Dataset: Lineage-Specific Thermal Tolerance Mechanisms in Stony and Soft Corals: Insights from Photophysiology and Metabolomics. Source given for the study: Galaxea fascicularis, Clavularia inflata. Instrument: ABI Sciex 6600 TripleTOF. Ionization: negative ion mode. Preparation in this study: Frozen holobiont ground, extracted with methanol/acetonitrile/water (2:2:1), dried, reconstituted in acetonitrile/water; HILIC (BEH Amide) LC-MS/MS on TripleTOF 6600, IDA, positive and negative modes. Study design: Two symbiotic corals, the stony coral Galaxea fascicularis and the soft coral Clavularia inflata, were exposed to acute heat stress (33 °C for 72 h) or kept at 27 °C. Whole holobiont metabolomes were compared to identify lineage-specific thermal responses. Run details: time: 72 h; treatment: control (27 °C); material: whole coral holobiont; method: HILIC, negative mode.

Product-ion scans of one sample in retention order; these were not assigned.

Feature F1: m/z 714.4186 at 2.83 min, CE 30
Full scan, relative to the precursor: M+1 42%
409.3128	35
439.3433	3
439.3830	5
628.4221	100
662.4074	9
662.4273	3
664.4349	83

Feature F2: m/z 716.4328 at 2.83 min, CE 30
439.3518	16
439.3624	20
441.3782	24
606.2415	19
628.4234	75
630.4153	24
664.4294	65
666.4361	100
716.4225	47

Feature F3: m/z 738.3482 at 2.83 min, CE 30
570.2952	5
584.2910	10
614.3002	8
658.3379	7
664.4323	17
686.4003	6
688.4280	100

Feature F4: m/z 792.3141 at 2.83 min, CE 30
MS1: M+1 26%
148.8606	13
688.4534	29
718.5125	19
742.3045	30
756.4408	30
756.4715	100

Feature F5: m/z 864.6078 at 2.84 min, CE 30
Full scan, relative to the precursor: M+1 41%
709.5206	6
728.0777	10
805.5826	44
820.6636	10
864.6105	100

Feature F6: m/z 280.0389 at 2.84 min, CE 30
57.9760	35
117.0458	100

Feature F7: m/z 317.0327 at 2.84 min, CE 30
260.9214	100

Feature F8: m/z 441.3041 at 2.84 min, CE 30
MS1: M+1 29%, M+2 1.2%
116.0660	11
116.0786	27
397.3156	14
441.3079	100

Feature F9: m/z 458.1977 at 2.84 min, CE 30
233.0904	32
255.1383	100
412.2233	21

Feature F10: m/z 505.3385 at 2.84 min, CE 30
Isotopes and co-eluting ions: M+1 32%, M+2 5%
78.9605	1
152.9957	4
181.0358	1
237.0647	4
267.2725	5
269.0707	1
403.2505	3
403.2786	4
421.2787	2
505.3422	100

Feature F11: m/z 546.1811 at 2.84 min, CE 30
218.1032	20
283.2394	29
327.2310	87
494.3661	100
494.3884	14
496.3673	17
505.3477	10
510.1991	43
510.2110	47
546.1774	14

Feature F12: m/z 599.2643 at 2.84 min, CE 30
218.1028	13
284.2424	12
327.2298	28
328.2355	100
329.2483	21
330.2398	15
527.3154	26
547.3522	92
549.3517	13
563.2776	26

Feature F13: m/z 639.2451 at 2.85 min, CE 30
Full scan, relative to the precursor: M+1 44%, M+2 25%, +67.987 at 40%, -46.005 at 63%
407.9904	3
565.3795	1
595.2203	21
639.2473	100

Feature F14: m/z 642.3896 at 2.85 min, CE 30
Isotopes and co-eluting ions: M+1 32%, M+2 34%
143.0700	9
146.8662	4
367.3565	6
464.9792	6
466.3270	5
592.3996	100
592.4619	3
606.3071	3

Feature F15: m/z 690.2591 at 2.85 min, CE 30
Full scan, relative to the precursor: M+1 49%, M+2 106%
120.0143	3
128.8903	35
604.2956	100
654.1656	26

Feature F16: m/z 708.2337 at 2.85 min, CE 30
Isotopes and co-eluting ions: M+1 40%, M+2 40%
146.8669	100
310.0343	46
620.2765	26
656.2134	27
658.2191	54
658.2443	36
658.2687	18

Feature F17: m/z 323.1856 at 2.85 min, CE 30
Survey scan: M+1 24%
85.0322	100

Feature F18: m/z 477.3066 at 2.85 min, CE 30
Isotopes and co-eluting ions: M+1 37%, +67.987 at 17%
152.9938	5
181.0373	5
196.0427	4
237.0583	9
375.2289	12
393.2386	16
436.2716	6
441.2234	6
441.3095	51
477.3053	100

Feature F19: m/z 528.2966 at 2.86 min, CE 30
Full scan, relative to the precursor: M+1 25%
331.2635	14
528.2981	100

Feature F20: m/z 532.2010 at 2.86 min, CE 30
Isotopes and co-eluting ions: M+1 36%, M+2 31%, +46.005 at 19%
224.0676	11
246.9774	22
255.2286	87
480.2992	29
480.3185	99
482.3092	41
494.2288	100
496.2149	54
496.2331	88
496.2830	21

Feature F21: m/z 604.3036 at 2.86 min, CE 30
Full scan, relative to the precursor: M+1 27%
140.9752	12
144.8694	12
284.2563	11
327.2301	34
329.2370	18
510.2112	8
552.3264	36
554.3221	72
568.1892	24
604.3071	100

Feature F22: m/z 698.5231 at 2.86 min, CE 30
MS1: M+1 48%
140.9765	1
181.0373	1
648.4227	2
698.5200	100

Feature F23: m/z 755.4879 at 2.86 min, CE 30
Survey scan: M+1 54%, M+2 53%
614.4548	100
692.4848	4
717.4463	14
719.4325	4

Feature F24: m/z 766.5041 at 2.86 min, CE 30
467.3925	10
491.3917	13
656.2603	3
692.4577	71
692.4989	6
716.2010	12
716.4708	100
716.5165	6
716.5549	9

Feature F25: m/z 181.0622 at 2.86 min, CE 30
166.0171	100

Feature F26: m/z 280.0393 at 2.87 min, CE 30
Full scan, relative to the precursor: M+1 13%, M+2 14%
55.0301	26
57.9769	44
66.0361	72
92.0494	98
97.9930	39
117.0464	38
177.0386	100

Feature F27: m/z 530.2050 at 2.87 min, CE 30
138.9196	2
197.9580	4
224.0670	3
255.2321	76
469.1507	4
480.3075	100
480.3391	13
494.2256	78

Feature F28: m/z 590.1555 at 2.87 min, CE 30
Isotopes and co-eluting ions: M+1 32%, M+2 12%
175.0075	11
198.0325	76
242.0947	16
307.1014	11
317.1293	6
323.0816	100
340.0580	70
342.1256	7
465.1205	7
590.1551	96

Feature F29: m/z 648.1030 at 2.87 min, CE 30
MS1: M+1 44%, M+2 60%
198.0342	3
444.0356	6
460.0387	16
506.0730	23
506.0921	10
506.1777	2
582.1144	9
612.1330	5
612.1591	2
648.1035	100

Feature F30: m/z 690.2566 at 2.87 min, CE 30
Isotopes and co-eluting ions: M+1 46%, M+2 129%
128.8923	22
595.1966	5
604.2831	100
604.3294	3

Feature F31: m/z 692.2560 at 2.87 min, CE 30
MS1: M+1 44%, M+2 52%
128.8941	5
130.8899	54
467.3935	19
515.0119	5
604.2795	52
604.2978	46
606.2864	100
632.1254	8
640.2627	10
642.2643	29

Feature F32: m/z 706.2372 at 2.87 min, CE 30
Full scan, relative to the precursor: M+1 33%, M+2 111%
144.8698	100
310.0343	7
620.2424	10
620.2652	37
656.2183	16
656.2300	23
656.2475	42

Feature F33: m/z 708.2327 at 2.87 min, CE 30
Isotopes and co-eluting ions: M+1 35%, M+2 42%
144.8687	9
146.8675	58
310.0422	23
620.2703	17
622.2553	8
622.2833	3
656.2369	26
658.2407	100

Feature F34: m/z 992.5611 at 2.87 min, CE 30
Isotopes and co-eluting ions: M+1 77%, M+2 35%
992.5653	100
992.6350	2

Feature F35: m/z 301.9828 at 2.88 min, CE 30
140.9739	100

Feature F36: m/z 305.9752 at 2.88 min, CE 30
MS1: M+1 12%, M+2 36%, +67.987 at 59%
89.9683	100

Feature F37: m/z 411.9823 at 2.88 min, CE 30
195.9748	100

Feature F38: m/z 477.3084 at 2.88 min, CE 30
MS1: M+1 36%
78.9588	3
152.9965	4
183.1059	2
229.0130	2
237.0663	11
239.2299	4
375.2308	5
393.2466	7
441.3138	13
477.3092	100

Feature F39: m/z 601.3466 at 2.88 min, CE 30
218.1037	25
330.2556	31
527.2945	29
527.3161	26
529.3099	32
549.3718	53
551.3778	26
563.2787	100
565.2808	67
565.3032	73

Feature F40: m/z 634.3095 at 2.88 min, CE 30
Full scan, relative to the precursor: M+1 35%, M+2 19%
218.1065	4
283.2410	7
327.2354	45
501.2821	9
546.3396	100
548.3469	10
548.3718	2
598.3461	3

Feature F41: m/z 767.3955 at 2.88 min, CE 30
146.8638	14
546.3478	19
693.4705	68
717.4452	40
717.4725	55
729.4451	24
731.4094	41
731.4544	100
767.3873	40
767.4069	54

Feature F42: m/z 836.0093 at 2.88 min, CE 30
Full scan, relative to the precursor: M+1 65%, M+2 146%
128.8921	59
131.8896	21
542.5070	28
551.3284	100
786.3890	68

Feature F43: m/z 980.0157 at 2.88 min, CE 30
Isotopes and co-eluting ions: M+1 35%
805.9841	100

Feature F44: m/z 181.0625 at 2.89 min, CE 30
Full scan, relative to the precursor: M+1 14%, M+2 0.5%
66.0350	42
166.0125	100

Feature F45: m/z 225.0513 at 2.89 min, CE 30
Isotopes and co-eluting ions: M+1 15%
80.0152	36
130.8888	100

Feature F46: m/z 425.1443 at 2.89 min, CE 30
388.8922	100

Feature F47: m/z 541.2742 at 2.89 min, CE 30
173.0000	8
299.9839	5
301.9900	5
466.3351	5
467.3256	17
503.3203	24
505.2944	19
505.3128	41
505.3372	100
505.3741	10

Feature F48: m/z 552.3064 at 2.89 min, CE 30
140.9764	5
248.9783	3
283.2640	75
327.2277	17
354.9902	4
356.9945	4
502.3723	100
502.4039	4

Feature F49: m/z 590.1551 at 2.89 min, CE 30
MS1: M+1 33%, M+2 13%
152.0264	10
198.0312	45
242.0936	10
296.0659	6
307.0935	5
323.0795	80
340.0582	65
342.1159	7
465.1092	7
590.1519	100

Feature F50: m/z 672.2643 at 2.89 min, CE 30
78.9599	60
140.0167	100
620.4518	84

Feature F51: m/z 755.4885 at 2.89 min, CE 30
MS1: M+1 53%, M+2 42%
78.9624	2
614.4630	100
672.5124	5
717.4544	19
719.4134	4
719.4522	16
719.5165	9

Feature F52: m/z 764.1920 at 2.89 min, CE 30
144.8717	100
678.1967	23
690.4337	92
714.1911	23
728.4430	94

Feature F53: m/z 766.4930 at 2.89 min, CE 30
144.8702	3
204.8244	3
467.3832	3
491.3846	6
680.1917	8
692.4713	100
716.1744	7
716.4416	14
716.4665	55
730.4735	33

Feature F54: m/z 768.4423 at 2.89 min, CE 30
656.2420	36
694.4532	100
716.4700	51
716.4918	38
718.4583	70
732.4005	39
732.4271	90
732.4452	77
732.4708	39
768.4510	92

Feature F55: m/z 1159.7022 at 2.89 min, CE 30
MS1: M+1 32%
546.3380	40
596.3397	48
597.3219	48
597.3438	55
598.3192	34
598.3381	100
598.3661	7
1107.7151	19
1159.6901	29

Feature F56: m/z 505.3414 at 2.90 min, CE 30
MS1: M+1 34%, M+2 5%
78.9583	1
152.9972	4
181.0383	1
237.0643	3
267.2688	3
403.2497	1
403.2751	3
421.2923	1
505.3429	100

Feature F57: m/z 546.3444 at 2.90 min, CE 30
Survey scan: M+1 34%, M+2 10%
218.1030	18
229.1984	9
236.1148	9
283.2391	35
327.2336	100
494.3606	36
496.3651	5
508.2332	4
510.2040	15
546.3423	24

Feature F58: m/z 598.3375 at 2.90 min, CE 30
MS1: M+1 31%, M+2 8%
218.1030	12
236.1159	4
283.2424	31
327.2336	100
328.2349	6
329.2428	16
501.2852	5
546.3447	88
548.3536	19

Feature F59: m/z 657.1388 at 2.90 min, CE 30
547.1577	31
621.1661	69
657.1346	100

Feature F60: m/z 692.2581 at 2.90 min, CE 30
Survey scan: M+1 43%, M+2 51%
130.8881	39
467.3882	7
597.1742	4
604.2910	100
606.2886	88
642.2419	6
642.2860	3
656.1411	5
657.4911	38

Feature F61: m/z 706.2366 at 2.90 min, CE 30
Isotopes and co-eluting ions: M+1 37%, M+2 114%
144.8685	100
292.0334	4
310.0341	17
620.2672	48
620.2952	11
656.2445	72

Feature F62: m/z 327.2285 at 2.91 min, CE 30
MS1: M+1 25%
122.0350	65
129.0555	100
156.0051	18

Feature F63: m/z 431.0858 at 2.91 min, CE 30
147.0401	3
182.0411	9
190.0533	26
221.0872	10
255.1125	4
273.1263	13
285.1275	4
329.1151	5
347.1210	100
359.1200	12

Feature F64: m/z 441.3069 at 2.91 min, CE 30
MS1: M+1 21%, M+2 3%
441.3027	100

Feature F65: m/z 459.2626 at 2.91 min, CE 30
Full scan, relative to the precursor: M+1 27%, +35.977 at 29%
115.0869	22
130.0840	4
140.9730	11
148.0392	15
247.1073	14
343.1320	21
415.2688	14
415.2840	16
459.2604	100

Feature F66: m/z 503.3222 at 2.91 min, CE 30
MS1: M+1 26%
152.9996	7
265.2607	5
284.2715	5
401.2340	6
401.2470	10
465.3193	4
467.2617	4
467.2811	4
467.2946	7
503.3251	100

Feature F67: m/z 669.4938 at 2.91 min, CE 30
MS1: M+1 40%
633.2015	1
667.3552	1
669.4985	100

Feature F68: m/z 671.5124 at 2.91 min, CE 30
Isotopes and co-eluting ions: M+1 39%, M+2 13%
140.0118	1
671.5145	100

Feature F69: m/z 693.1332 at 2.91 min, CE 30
130.8891	29
581.1525	10
605.2888	100
607.2875	74
643.2710	16
657.1537	8
657.1804	8
657.5062	18
671.5101	26
693.1295	43

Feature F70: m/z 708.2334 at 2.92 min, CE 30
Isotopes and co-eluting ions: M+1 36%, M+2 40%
144.8712	7
146.8657	100
310.0376	10
620.2587	20
620.2859	10
622.2579	19
622.2859	3
649.1611	3
656.2428	29
658.2421	55

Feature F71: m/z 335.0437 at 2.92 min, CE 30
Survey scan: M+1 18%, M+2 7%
70.9982	18
75.0104	31
114.9875	100
117.0049	16
130.0866	49
142.9805	9
143.0368	17
143.1207	34

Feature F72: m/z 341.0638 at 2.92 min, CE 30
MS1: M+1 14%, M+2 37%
59.0154	23
71.0160	12
87.0077	18
97.0309	48
112.0493	21
113.0255	8
115.0434	8
143.0336	100
161.0466	31
305.0866	9

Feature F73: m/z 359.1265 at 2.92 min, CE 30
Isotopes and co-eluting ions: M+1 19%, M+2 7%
59.0149	70
69.0344	15
89.9707	34
130.0805	10
130.0891	41
173.0159	12
209.1297	52
217.0020	100
253.1129	58
313.1457	64

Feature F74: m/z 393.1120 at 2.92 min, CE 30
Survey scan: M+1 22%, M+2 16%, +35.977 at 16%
128.0725	20
147.0417	44
164.0728	58
169.0564	18
182.0537	14
190.0483	100
255.1168	25
268.1210	17
273.1243	63
347.1251	84

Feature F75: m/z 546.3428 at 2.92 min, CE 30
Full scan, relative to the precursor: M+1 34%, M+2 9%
218.1045	25
229.1975	6
236.1148	6
283.2426	39
327.2308	100
494.3589	41
496.3579	5
496.3877	3
510.2071	4
546.3419	17

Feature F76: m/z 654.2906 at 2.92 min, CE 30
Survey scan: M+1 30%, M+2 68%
92.9279	100
130.8937	28
144.8715	3
146.8636	12
566.2794	10
568.3317	11
604.2967	57
616.1724	8
618.1580	22
618.1907	63

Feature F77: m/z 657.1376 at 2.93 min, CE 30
140.0107	100
655.4078	70
657.1407	88

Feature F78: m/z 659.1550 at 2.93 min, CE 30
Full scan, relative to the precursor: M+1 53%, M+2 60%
503.1725	4
505.1922	7
519.1658	10
521.1833	7
547.1602	6
564.1658	9
579.1924	7
623.1819	29
657.5027	9
659.1593	100

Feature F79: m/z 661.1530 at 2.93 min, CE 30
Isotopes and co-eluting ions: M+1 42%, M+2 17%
503.1737	3
507.1882	4
521.1807	6
537.2040	5
564.1673	5
581.1955	4
623.1731	9
625.1808	10
659.5109	5
661.1573	100

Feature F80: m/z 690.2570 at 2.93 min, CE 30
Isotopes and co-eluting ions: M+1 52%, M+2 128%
128.8917	19
604.2921	100
640.2675	6

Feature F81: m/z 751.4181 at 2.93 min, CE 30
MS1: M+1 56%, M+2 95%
715.4470	100
715.4938	3
751.4267	47

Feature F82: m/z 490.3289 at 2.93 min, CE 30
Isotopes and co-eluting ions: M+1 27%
78.9582	1
140.0096	3
140.9742	1
196.0362	13
248.9729	1
293.2836	4
429.2812	2
436.2819	3
488.7724	1
490.3335	100

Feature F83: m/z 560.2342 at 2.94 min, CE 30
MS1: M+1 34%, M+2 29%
283.2629	14
419.2518	3
508.3420	21
510.3417	3
522.2590	56
524.2595	100

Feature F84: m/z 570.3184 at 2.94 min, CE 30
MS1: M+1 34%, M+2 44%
218.1032	5
257.2270	9
301.2164	100
520.3268	42
520.3804	2
526.3700	2

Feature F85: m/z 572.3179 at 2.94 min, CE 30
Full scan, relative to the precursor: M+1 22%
218.1089	7
257.2258	9
301.2156	100
303.2289	10
520.3293	34
520.3734	6
522.3440	16
536.2256	7
536.2484	9
536.2935	5

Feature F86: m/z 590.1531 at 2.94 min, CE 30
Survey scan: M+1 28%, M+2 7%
175.0053	16
198.0334	83
277.0367	6
296.0717	14
307.1091	4
322.0526	6
323.0823	100
340.0612	84
465.1018	11
590.1561	39

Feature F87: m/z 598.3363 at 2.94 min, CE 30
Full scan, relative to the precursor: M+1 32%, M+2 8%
218.1031	12
229.1957	2
236.1146	5
283.2426	27
327.2340	100
328.2358	6
329.2431	14
501.2843	5
546.3444	81
548.3522	21

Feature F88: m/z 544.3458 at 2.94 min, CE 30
492.3450	31
494.3584	100

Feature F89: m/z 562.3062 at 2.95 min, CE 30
199.9534	3
421.2643	4
421.2787	4
510.3429	4
524.2614	100
526.2569	33

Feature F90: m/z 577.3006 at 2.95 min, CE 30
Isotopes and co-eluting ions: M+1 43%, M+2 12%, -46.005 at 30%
113.0271	7
213.9360	6
215.9285	6
249.0588	5
267.0701	7
327.2267	16
539.2089	4
539.2441	20
541.2369	34
577.2996	100

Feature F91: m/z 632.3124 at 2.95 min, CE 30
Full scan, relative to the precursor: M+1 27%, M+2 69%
218.1032	3
283.2403	4
327.2330	27
501.2900	6
546.3432	100

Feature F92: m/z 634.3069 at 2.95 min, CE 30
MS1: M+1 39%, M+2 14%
283.2430	4
327.2312	28
501.2800	5
546.3446	100
548.3521	13

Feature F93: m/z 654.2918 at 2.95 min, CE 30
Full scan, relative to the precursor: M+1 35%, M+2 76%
92.9273	100
130.8887	39
327.2253	28
546.3337	48
546.3547	60
548.3619	60
604.2881	63
604.3071	41
618.1723	32
618.1917	25

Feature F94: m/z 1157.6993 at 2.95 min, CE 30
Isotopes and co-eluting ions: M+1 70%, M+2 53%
501.2925	2
546.3405	25
546.3656	5
596.3197	19
596.3390	100
596.3705	7
837.3745	4
1107.7460	8
1157.7124	26

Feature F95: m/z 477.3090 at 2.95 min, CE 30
78.9596	3
152.9932	6
181.0419	1
237.0614	4
239.2399	7
375.2335	10
393.2496	1
447.2570	2
475.8011	2
477.3066	100

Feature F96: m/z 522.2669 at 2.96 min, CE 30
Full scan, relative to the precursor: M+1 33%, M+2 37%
196.0340	3
197.9577	6
462.2899	6
464.3119	100
486.2642	6
522.2613	34

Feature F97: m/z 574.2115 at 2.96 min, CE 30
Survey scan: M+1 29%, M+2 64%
154.8975	3
213.9324	3
269.9628	3
508.3377	3
513.1689	4
530.3123	4
536.2092	3
536.2648	3
538.2393	100
574.2117	8

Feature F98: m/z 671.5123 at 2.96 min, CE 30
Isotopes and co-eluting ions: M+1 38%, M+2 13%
140.0112	1
671.5142	100

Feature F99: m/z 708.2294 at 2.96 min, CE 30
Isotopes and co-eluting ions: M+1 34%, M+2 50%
146.8637	100
620.2550	30
622.2848	18
628.2844	21
656.2522	35
658.2273	43
658.2485	29
658.2721	16
671.4930	22
671.5135	71

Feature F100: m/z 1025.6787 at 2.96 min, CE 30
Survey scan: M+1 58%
464.3131	100
1025.6770	18

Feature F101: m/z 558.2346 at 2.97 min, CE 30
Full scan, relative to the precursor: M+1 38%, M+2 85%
197.9585	3
283.2631	44
508.3398	52
520.2430	4
522.2598	100

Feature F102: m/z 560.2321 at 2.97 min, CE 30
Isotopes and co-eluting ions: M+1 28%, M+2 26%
197.9574	2
199.9531	3
283.2632	30
508.3400	36
510.3385	2
522.2584	64
524.2576	100

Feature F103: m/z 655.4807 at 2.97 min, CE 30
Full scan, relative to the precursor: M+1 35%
130.8931	1
140.0130	1
522.2443	1
524.2551	1
611.3475	1
653.3936	1
655.4824	100

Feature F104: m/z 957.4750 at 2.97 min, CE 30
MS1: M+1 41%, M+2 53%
462.2950	1
464.2996	1
492.3430	1
655.4766	1
903.4548	1
903.5057	2
921.4857	4
921.5260	2
921.5580	1
957.4775	100

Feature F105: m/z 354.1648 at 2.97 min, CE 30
74.0280	16
114.0564	25
127.0842	35
128.0715	58
130.0865	19
138.0924	17
167.0799	14
171.0780	100
182.0779	15
187.1108	20

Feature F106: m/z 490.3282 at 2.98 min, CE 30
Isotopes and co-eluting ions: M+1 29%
78.9588	1
140.0126	2
196.0385	9
293.2818	3
301.9892	1
303.9787	1
421.2662	1
429.2833	3
488.7625	1
490.3301	100

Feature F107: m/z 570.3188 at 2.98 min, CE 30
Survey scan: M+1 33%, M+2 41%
218.1016	8
236.1140	2
257.2259	13
301.2171	100
475.2657	3
520.3245	50

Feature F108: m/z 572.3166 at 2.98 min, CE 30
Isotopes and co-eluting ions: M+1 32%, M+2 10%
218.1013	5
257.2257	5
301.2165	100
302.2211	6
303.2253	9
475.2640	3
520.3221	36
522.3411	14
522.3829	3
536.2164	15

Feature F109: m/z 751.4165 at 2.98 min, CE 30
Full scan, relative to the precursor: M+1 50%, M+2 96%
715.4451	100
751.4160	32

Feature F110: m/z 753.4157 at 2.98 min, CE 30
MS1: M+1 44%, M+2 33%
715.4401	67
717.4454	100
751.4015	2
753.4202	68

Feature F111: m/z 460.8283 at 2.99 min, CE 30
140.0119	68
140.9725	17
140.9833	34
193.9823	100

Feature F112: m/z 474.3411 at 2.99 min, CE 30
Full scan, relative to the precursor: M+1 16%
72.9935	8
196.0341	13
236.1149	10
255.2286	79
255.2413	10
392.1776	25
436.2724	100
436.2932	47
438.2709	20

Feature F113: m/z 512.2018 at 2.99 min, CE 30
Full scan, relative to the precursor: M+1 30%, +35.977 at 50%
180.0664	5
277.1181	13
301.1203	3
376.1466	3
420.1979	4
436.2791	4
482.1920	100
512.2074	8

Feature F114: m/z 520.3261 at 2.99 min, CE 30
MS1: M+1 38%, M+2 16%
196.0341	10
197.9751	10
203.1781	8
218.1010	45
257.2306	29
301.2180	100
462.2907	56
462.3083	44
468.3256	18
482.1936	9

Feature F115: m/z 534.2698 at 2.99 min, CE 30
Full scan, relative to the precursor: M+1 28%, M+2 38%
140.9126	4
255.9811	4
257.2332	7
309.2754	6
393.2432	36
480.3035	6
482.3043	5
482.3308	3
496.2286	100
498.2216	37

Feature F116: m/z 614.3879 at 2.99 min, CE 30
339.3199	9
339.3375	2
562.3937	7
564.4025	100

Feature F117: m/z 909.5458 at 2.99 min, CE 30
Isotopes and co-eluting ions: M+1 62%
909.5453	100

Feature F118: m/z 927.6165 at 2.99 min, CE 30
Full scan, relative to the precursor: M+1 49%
462.2993	100
464.3107	77
490.3274	3
909.5628	4
